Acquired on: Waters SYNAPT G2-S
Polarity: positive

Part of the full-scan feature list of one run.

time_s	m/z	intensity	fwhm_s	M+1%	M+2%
98	195.912	1.5e3	36	-	-
98	264.976	1.2e3	12	-	-
98	179.030	9.5e2	16	-	-
98	141.959	7.2e2	44	-	-
98	289.091	5.8e2	36	-	-
101	148.040	1.6e3	43	-	-
101	242.046	1.5e3	13	-	-
101	406.099	8.0e2	20	-	-
101	413.267	6.6e2	44	-	-
106	199.058	1.6e3	12	-	-
106	158.082	1.3e3	20	-	-
106	186.077	1.1e3	28	-	-
106	215.052	9.8e2	16	-	-
110	225.074	1.6e3	54	-	-
110	264.086	1.5e3	25	-	-
110	273.060	1.4e3	28	-	-
110	191.081	1.1e3	20	-	-
113	210.076	1.3e3	25	-	-
113	199.095	1.3e3	25	-	-
113	252.124	1.2e3	41	-	-
113	206.082	1.1e3	46	-	-
118	223.059	1.5e3	33	-	-
118	145.065	1.4e3	29	-	-
122	121.066	1.4e3	41	-	-
126	197.080	1.4e3	29	-	-
130	161.096	1.5e3	54	-	-
130	281.149	1.5e3	32	-	-
130	306.136	1.5e3	29	-	-
130	175.112	8.4e2	74	-	-
135	439.122	1.4e3	44	-	-
135	153.092	9.3e2	37	-	-
142	235.096	1.2e3	86	-	-
142	187.111	8.7e2	37	-	-
150	161.061	1.4e3	53	-	-
155	443.188	1.5e3	24	-	-
155	169.123	1.4e3	25	-	-
155	131.086	1.3e3	62	-	-
155	195.102	8.6e2	29	-	-
155	441.136	6.0e2	37	-	-
159	135.117	1.6e3	46	-	-
159	137.097	1.3e3	81	-	-
159	399.166	1.1e3	24	-	-
159	453.173	8.1e2	29	-	-
164	159.117	1.3e3	54	-	-
164	163.112	1.2e3	20	-	-
164	201.164	1.1e3	44	-	-
164	161.133	1.1e3	29	-	-
164	197.081	1.0e3	20	-	-
164	145.065	8.0e2	33	-	-
167	279.094	1.6e3	24	-	-
167	121.102	1.6e3	53	-	-
171	251.090	1.5e3	34	-	-
171	319.134	1.2e3	29	-	-
171	295.187	9.8e2	29	-	-
176	183.101	1.6e3	17	-	-
176	251.126	1.5e3	60	-	-
176	349.186	9.7e2	29	-	-
176	396.169	8.8e2	37	-	-
176	301.074	6.4e2	29	-	-
179	455.188	9.7e2	35	-	-
179	187.126	9.3e2	35	-	-
179	217.123	7.4e2	57	-	-
179	323.145	7.2e2	33	-	-
179	261.074	6.4e2	17	-	-
179	451.160	5.3e2	32	-	-
179	219.175	4.3e2	60	-	-
179	465.174	4.0e2	32	-	-
184	405.113	1.1e3	37	-	-
184	253.143	9.4e2	53	-	-
187	173.096	1.3e3	40	-	-
187	203.070	9.6e2	65	-	-
187	451.212	8.8e2	20	-	-
192	123.081	1.2e3	37	-	-
192	297.111	1.1e3	37	-	-
192	337.163	1.0e3	49	-	-
192	205.086	8.3e2	52	-	-
192	173.132	8.2e2	54	-	-
192	249.148	5.4e2	56	-	-
192	187.075	5.0e2	41	-	-
196	201.129	7.7e2	20	-	-
196	289.104	7.6e2	40	-	-
196	209.940	5.3e2	24	-	-
196	245.894	4.2e2	15	-	-
196	175.076	2.8e2	28	-	-
199	151.039	1.4e3	20	-	-
199	231.102	8.9e2	40	-	-
204	269.137	1.3e3	13	-	-
204	429.187	1.1e3	28	-	-
204	409.184	9.8e2	28	-	-
204	449.177	9.7e2	23	-	-
204	243.121	9.3e2	25	-	-
204	179.065	9.3e2	25	-	-
204	233.154	8.7e2	20	-	-
204	429.118	8.5e2	41	-	-
204	295.189	6.0e2	35	-	-
204	291.121	6.0e2	21	-	-
204	181.123	5.6e2	43	-	-
204	267.158	5.2e2	40	-	-
204	282.222	3.5e2	69	-	-
204	279.158	3.5e2	61	-	-
207	371.167	1.6e3	40	-	-
207	225.044	1.2e3	16	-	-
207	247.098	1.0e3	33	-	-
207	125.061	9.7e2	21	-	-
207	125.097	9.1e2	60	-	-
207	113.940	3.8e2	88	-	-
212	309.169	6.8e2	35	-	-
212	102.014	6.2e2	157	-	-
212	368.135	3.7e2	23	-	-
216	261.110	8.4e2	56	-	-
216	210.117	7.7e2	23	-	-
216	282.133	6.1e2	20	-	-
216	179.917	4.5e2	117	-	-
216	141.019	3.2e2	40	-	-
220	349.090	1.3e3	25	-	-
220	144.993	8.9e2	116	-	-
220	221.118	5.8e2	43	-	-
220	236.168	5.8e2	56	-	-
220	281.136	3.1e2	36	-	-
220	171.101	2.4e2	36	-	-
224	165.055	1.3e3	20	-	-
224	110.010	5.9e2	116	-	-
224	401.141	5.7e2	65	-	-
224	477.140	5.5e2	40	-	-
227	501.760	1.5e3	16	-	-
227	263.089	1.4e3	23	-	-
227	497.126	1.4e3	20	-	-
227	271.152	1.2e3	25	-	-
227	200.051	4.5e2	16	-	-
227	129.070	3.7e2	25	-	-
227	502.261	2.6e2	20	-	-
232	223.097	1.5e3	25	-	-
232	343.138	1.2e3	12	-	-
232	405.117	1.1e3	20	-	-
232	342.227	1.1e3	25	-	-
232	215.107	8.6e2	21	-	-
232	397.144	5.6e2	20	-	-
232	273.152	5.5e2	28	-	-
232	171.082	3.8e2	36	-	-
235	173.132	1.4e3	33	-	-
235	132.081	1.4e3	28	-	-
235	423.127	1.2e3	56	-	-
235	281.101	9.3e2	13	-	-
235	261.131	5.3e2	84	-	-
235	235.092	4.6e2	49	-	-
235	309.937	3.4e2	40	-	-
235	193.918	2.8e2	20	-	-
240	136.932	1.1e3	160	-	-
240	180.103	8.3e2	16	-	-
240	191.940	6.8e2	76	-	-
240	223.907	6.8e2	73	-	-
240	214.918	4.0e2	53	-	-
240	138.989	3.1e2	25	-	-
244	257.136	1.1e3	15	-	-
244	351.142	1.0e3	23	-	-
244	221.153	3.8e2	33	-	-
244	196.913	3.5e2	36	-	-
244	309.078	3.2e2	36	-	-
244	145.931	3.1e2	28	-	-
248	233.076	1.6e3	15	-	-
248	151.076	1.3e3	23	-	-
248	358.222	7.6e2	15	-	-
248	177.092	6.2e2	63	-	-
252	141.959	1.2e3	234	-	-
252	158.962	1.1e3	174	-	-
252	431.132	7.4e2	43	-	-
252	131.951	6.6e2	76	-	-
255	121.029	9.4e2	20	-	-
255	215.126	6.0e2	91	-	-
255	283.116	5.2e2	28	-	-
260	132.081	1.6e3	28	-	-
260	119.086	1.6e3	20	-	-
260	131.086	1.4e3	32	-	-
260	209.117	1.4e3	20	-	-
260	355.172	1.4e3	32	-	-
260	128.063	1.4e3	28	-	-
260	157.102	1.3e3	28	-	-
260	211.112	1.1e3	40	-	-
260	217.086	1.1e3	25	-	-
260	173.096	1.1e3	32	-	-
260	109.102	1.1e3	17	-	-
260	171.117	1.0e3	28	-	-
260	263.128	8.3e2	23	-	-
260	187.075	7.8e2	48	-	-
260	179.107	6.9e2	20	-	-
260	339.177	6.5e2	40	-	-
260	203.144	5.8e2	51	-	-
260	337.163	5.8e2	48	-	-
260	185.133	5.6e2	25	-	-
260	139.040	4.3e2	36	-	-
264	435.122	1.5e3	28	-	-
264	415.145	1.5e3	20	-	-
264	407.107	1.5e3	20	-	-
264	301.163	1.4e3	25	-	-
264	469.204	8.3e2	36	-	-
264	219.101	7.6e2	36	-	-
264	141.070	6.6e2	33	-	-
264	446.151	4.6e2	20	-	-
264	109.066	4.4e2	61	-	-
264	220.112	3.7e2	88	-	-
268	137.061	1.5e3	16	-	-
268	175.112	1.4e3	36	-	-
268	233.153	1.3e3	25	-	-
268	116.976	5.1e2	124	-	-
268	486.231	5.0e2	44	-	-
272	130.967	8.8e2	169	-	-
272	156.042	6.2e2	20	-	-
272	182.059	5.4e2	20	-	-
272	467.187	4.9e2	33	-	-
272	124.087	4.0e2	32	-	-
276	235.132	1.3e3	32	-	-
276	567.295	8.4e2	20	-	-
276	154.966	5.9e2	40	-	-
276	123.117	3.7e2	28	-	-
280	457.202	1.3e3	56	-	-
280	534.292	8.6e2	20	-	-
280	196.913	5.2e2	52	-	-
280	453.172	5.0e2	20	-	-
280	237.934	4.7e2	96	-	-
280	101.941	3.9e2	101	-	-
280	542.803	3.4e2	28	-	-
280	103.956	2.9e2	20	-	-
283	268.910	1.6e3	100	26	-
283	151.923	1.1e3	128	-	-
283	537.229	1.1e3	20	-	-
283	218.928	1.1e3	92	-	-
283	208.944	9.9e2	80	-	-
283	167.918	8.7e2	92	-	-
283	191.942	7.8e2	91	-	-
283	553.268	4.9e2	36	-	-
283	250.900	4.5e2	107	-	-
283	230.889	2.5e2	44	-	-
288	193.133	4.2e2	31	-	-
288	412.164	2.9e2	21	-	-
292	126.972	1.2e3	212	-	-
292	184.885	4.7e2	152	-	-
292	237.111	3.6e2	36	-	-
292	145.930	3.1e2	76	-	-
296	285.076	1.6e3	28	-	-
296	289.103	1.3e3	20	-	-
296	191.107	1.3e3	24	-	-
296	196.976	1.1e3	16	-	-
296	245.895	9.3e2	89	-	-
296	214.986	9.2e2	16	-	-
296	127.040	5.3e2	21	-	-
296	175.075	4.2e2	31	-	-
296	221.118	3.2e2	23	-	-
300	181.086	1.6e3	28	-	-
300	305.187	1.6e3	12	-	-
300	180.103	1.3e3	20	-	-
300	236.939	9.8e2	197	-	-
300	117.935	9.1e2	197	-	-
300	124.956	4.2e2	152	-	-
300	133.087	3.5e2	33	-	-
300	309.937	3.1e2	56	-	-
300	124.038	2.2e2	28	-	-
300	247.893	2.1e2	56	-	-
304	223.907	8.0e2	79	-	-
304	467.186	7.8e2	20	-	-
304	166.959	3.5e2	64	-	-
308	207.102	2.9e2	31	-	-
308	357.842	2.8e2	64	-	-
308	290.857	2.4e2	28	-	-
308	143.960	2.3e2	36	-	-
311	429.172	1.5e3	12	-	-
311	159.957	1.3e3	100	-	-
311	121.029	1.0e3	23	-	-
311	209.940	7.7e2	59	-	-
311	130.009	4.3e2	52	-	-
311	201.887	3.1e2	64	-	-
311	116.952	2.7e2	79	-	-
311	287.917	2.1e2	36	-	-
311	575.784	1.9e2	16	-	-
311	157.084	1.7e2	28	-	-
316	217.160	9.4e2	24	-	-
316	370.221	8.2e2	43	-	-
316	125.097	7.8e2	16	-	-
316	575.284	6.8e2	43	-	-
316	192.949	6.7e2	152	-	-
316	191.940	6.5e2	56	-	-
316	556.306	6.1e2	28	-	-
316	181.933	5.5e2	152	-	-
316	545.313	4.8e2	20	-	-
316	194.929	3.1e2	52	-	-
316	101.965	2.7e2	56	-	-
316	229.157	1.9e2	31	-	-
319	223.094	1.6e3	21	-	-
319	133.065	1.5e3	21	-	-
319	239.060	1.1e3	23	-	-
319	112.956	9.9e2	217	-	-
319	449.181	4.4e2	23	-	-
319	231.101	3.7e2	21	-	-
319	107.050	3.4e2	21	-	-
319	111.969	3.2e2	96	-	-
319	210.033	2.6e2	49	-	-
324	282.222	3.1e2	56	-	-
324	225.150	2.8e2	28	-	-
324	138.964	2.0e2	28	-	-
328	425.141	1.1e3	49	-	-
328	331.208	7.2e2	24	-	-
328	421.147	4.5e2	36	-	-
328	193.918	2.6e2	71	-	-
328	219.898	2.4e2	31	-	-
328	129.014	2.2e2	51	-	-
332	159.076	1.5e3	16	-	-
332	401.178	1.2e3	28	-	-
332	574.287	5.9e2	20	-	-
332	410.150	4.9e2	15	-	-
332	564.822	2.9e2	35	-	-
332	174.129	1.8e2	51	-	-
336	142.967	9.7e2	51	-	-
336	131.951	5.4e2	64	-	-
339	486.232	1.5e3	28	-	-
339	345.188	1.5e3	15	-	-
339	453.175	5.8e2	25	-	-
339	138.991	4.3e2	96	-	-
339	193.131	3.6e2	15	-	-
344	578.323	8.9e2	20	-	-
344	114.972	7.5e2	185	-	-
347	596.300	1.6e3	20	-	-
347	203.143	1.3e3	79	-	-
347	166.087	5.9e2	33	-	-
352	203.107	1.6e3	25	-	-
352	155.086	1.0e3	28	-	-
352	245.117	8.4e2	20	-	-
352	165.128	5.8e2	28	-	-
356	187.112	1.6e3	20	-	-
356	471.215	1.4e3	25	-	-
356	236.168	1.0e3	70	-	-
356	185.133	9.3e2	69	-	-
356	180.102	9.0e2	74	-	-
356	205.087	6.2e2	25	-	-
356	152.062	5.5e2	42	-	-
356	215.126	5.3e2	41	-	-
356	103.956	4.7e2	53	-	-
361	427.158	1.3e3	20	-	-
361	431.187	1.1e3	25	-	-
364	141.018	8.8e2	44	-	-
364	214.986	5.8e2	37	-	-
364	104.071	4.6e2	33	-	-
368	273.166	1.2e3	45	-	-
368	309.168	8.7e2	81	-	-
368	189.128	8.2e2	81	-	-
372	219.138	1.6e3	62	-	-
372	173.133	1.1e3	74	-	-
372	273.222	8.2e2	29	-	-
372	185.116	7.6e2	81	-	-
376	301.182	1.6e3	29	-	-
376	177.128	1.4e3	82	-	-
376	305.135	1.3e3	25	-	-
376	205.123	1.2e3	37	-	-
376	209.117	9.7e2	50	-	-
376	227.143	5.6e2	25	-	-
381	239.164	1.6e3	36	-	-
381	461.177	1.3e3	17	-	-
381	274.114	1.3e3	32	-	-
381	171.118	1.2e3	69	-	-
381	129.069	1.1e3	61	-	-
381	213.164	1.1e3	54	-	-
381	233.079	9.9e2	41	-	-
381	339.175	9.9e2	29	-	-
381	215.105	9.4e2	52	-	-
381	351.217	7.9e2	54	-	-
381	333.205	6.8e2	37	-	-
384	263.127	1.5e3	25	-	-
384	338.141	1.4e3	20	-	-
384	221.154	1.4e3	69	-	-
384	349.199	1.2e3	45	-	-
384	217.123	1.1e3	77	-	-
384	130.050	9.6e2	82	-	-
384	373.199	7.9e2	29	-	-
384	283.152	7.9e2	29	-	-
384	199.181	5.1e2	80	-	-
389	377.195	1.3e3	37	-	-
389	337.162	1.2e3	42	-	-
389	307.152	1.1e3	42	-	-
389	163.112	1.0e3	44	-	-
389	259.168	9.6e2	37	-	-
389	414.268	8.3e2	86	-	-
389	423.200	7.9e2	32	-	-
389	159.081	5.6e2	33	-	-
393	277.216	1.6e3	17	-	-
393	531.217	9.1e2	41	-	-
393	173.096	8.8e2	57	-	-
396	249.147	1.4e3	29	-	-
396	263.163	1.1e3	57	-	-
396	553.261	1.1e3	41	-	-
396	425.178	1.1e3	61	-	-
396	215.108	6.6e2	25	-	-
396	393.191	6.3e2	15	-	-
401	326.232	1.6e3	17	-	-
401	149.133	1.5e3	45	-	-
401	307.190	1.4e3	37	-	-
401	319.151	1.4e3	50	-	-
401	140.069	1.4e3	74	-	-
401	291.157	1.2e3	62	-	-
401	193.122	1.1e3	66	-	-
401	275.201	1.0e3	49	-	-
401	175.148	1.0e3	77	-	-
401	207.137	9.3e2	41	-	-
